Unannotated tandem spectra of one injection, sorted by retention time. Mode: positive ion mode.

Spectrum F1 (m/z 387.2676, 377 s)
80.9465 7
128.0509 7
149.0969 7
151.0727 7
157.0987 7
163.0922 7
171.1203 6
178.1167 7
179.1289 8
181.0966 6
181.1166 8
201.1268 6
203.2009 8
215.0835 6
225.1411 7
282.1412 6
282.2412 6
295.2229 7
324.1409 8
328.2068 6
349.2098 7
355.2886 8
361.2792 6
385.1659 6
385.2190 13
385.2568 42
385.3137 10
387.2725 100

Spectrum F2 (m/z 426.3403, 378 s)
83.0833 5
88.0774 3
89.0565 8
97.1004 3
105.0404 3
133.0215 4
133.0865 24
161.1337 3
177.1126 10
183.1335 3
214.0922 4
223.1623 4
227.0855 5
239.1474 4
260.2291 5
268.2486 3
287.1648 3
315.1033 4
363.1499 4
372.3287 3
379.2218 3
391.3070 4
407.0656 3
407.3035 3
409.3156 100
410.3185 19
411.3247 4
426.3344 17

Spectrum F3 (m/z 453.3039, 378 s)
87.0413 56
117.0911 100
118.0947 12
135.0786 12
143.0815 19
144.0424 11
145.0812 12
149.0524 12
153.0880 12
175.1317 81
179.0417 12
197.1200 14
205.1843 13
207.1168 19
218.0872 11
221.1506 12
233.1753 20
275.1042 12
278.1264 13
279.1773 15
297.2333 12
322.2157 12
343.1595 16
355.2180 17
434.3847 16
446.3568 13
450.8080 12
453.3013 49

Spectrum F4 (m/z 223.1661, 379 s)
99.0785 9
105.0369 6
120.0790 5
122.0638 5
123.0804 6
125.0942 7
133.0571 10
149.0207 7
163.1519 6
164.1074 6
165.0495 16
165.1227 6
175.0709 7
177.0563 17
178.0761 7
181.0522 5
188.1525 4
197.0996 8
223.1679 100

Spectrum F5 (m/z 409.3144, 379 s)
84.0781 8
89.0575 22
97.0976 17
133.0875 20
135.0647 8
141.1251 10
149.0943 9
155.1386 18
169.1628 7
176.0680 8
179.0847 9
196.1694 7
203.1844 8
221.1380 9
224.9471 7
239.0777 7
239.1460 25
240.0455 9
289.1557 7
310.2674 8
317.1169 8
344.2466 9
351.1866 9
353.0933 8
399.2283 8
407.1895 12
407.2971 13
409.3184 100

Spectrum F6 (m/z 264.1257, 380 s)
133.0535 19
148.0616 16
157.0665 10
160.0556 16
161.1238 8
164.0266 9
165.0853 11
168.0889 12
169.0947 8
174.0769 9
196.0615 73
197.0657 10
198.0612 20
198.9493 8
203.1573 14
204.0827 12
205.1916 6
207.0598 8
208.0638 100
210.0624 16
222.9963 9
247.1359 13
247.1665 9
249.0968 8
261.0421 6
262.1060 9
262.1850 8
264.1260 98

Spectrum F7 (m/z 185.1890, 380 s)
83.0825 21
97.0995 100
111.1131 45
125.1324 26
126.1319 6
158.1157 7
173.0901 13

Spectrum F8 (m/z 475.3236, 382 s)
125.1289 2
143.0769 2
145.0662 2
149.0227 7
163.0385 5
164.0397 2
193.0454 3
207.0676 10
208.0631 1
237.0761 25
238.1832 1
259.1336 2
294.1288 2
295.0953 1
324.1570 1
355.1783 1
414.2878 1
414.7204 1
417.1188 2
429.1305 3
429.2677 2
443.1308 4
472.3410 1
472.3776 2
473.2301 2
473.3075 17
473.3560 2
475.3240 100

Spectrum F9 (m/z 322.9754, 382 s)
95.0447 5
135.0791 4
149.0204 5
149.0548 4
150.0208 4
165.9953 6
171.1276 3
172.1315 4
173.1323 3
183.1013 3
196.0347 23
216.0644 5
217.1166 4
225.0301 3
271.1685 3
275.9241 7
276.1087 4
285.2068 3
287.1654 4
290.9147 5
290.9496 100
291.9498 11
305.1192 4
305.2047 8
307.1318 8
321.1146 5
321.2023 4
321.2424 4

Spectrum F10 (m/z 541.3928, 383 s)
101.0923 8
115.0758 8
117.0898 100
118.0935 8
133.0912 12
148.0642 6
157.1224 5
175.1333 73
176.1343 7
177.1131 9
195.0947 6
205.1051 6
233.1729 62
261.1540 8
269.1946 7
291.2117 12
292.2147 9
299.1302 5
341.0558 6
349.2592 8
367.1363 6
368.2698 6
425.3149 10
465.3374 7
498.4839 8
511.2719 5
523.3932 8
541.4000 65

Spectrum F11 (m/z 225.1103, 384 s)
135.0453 2
165.0530 100
166.0588 6
183.0622 43
225.1127 27

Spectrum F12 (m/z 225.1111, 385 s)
122.0328 3
135.0412 2
165.0528 100
166.0583 10
173.0566 2
183.0628 41
184.0672 3
225.1095 30

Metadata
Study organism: Sediment community
MS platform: maXis
This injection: method: maXis; material: sediment extract
Data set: Standards and Controls Relating to Belizean Sediment Metabolome Analysis
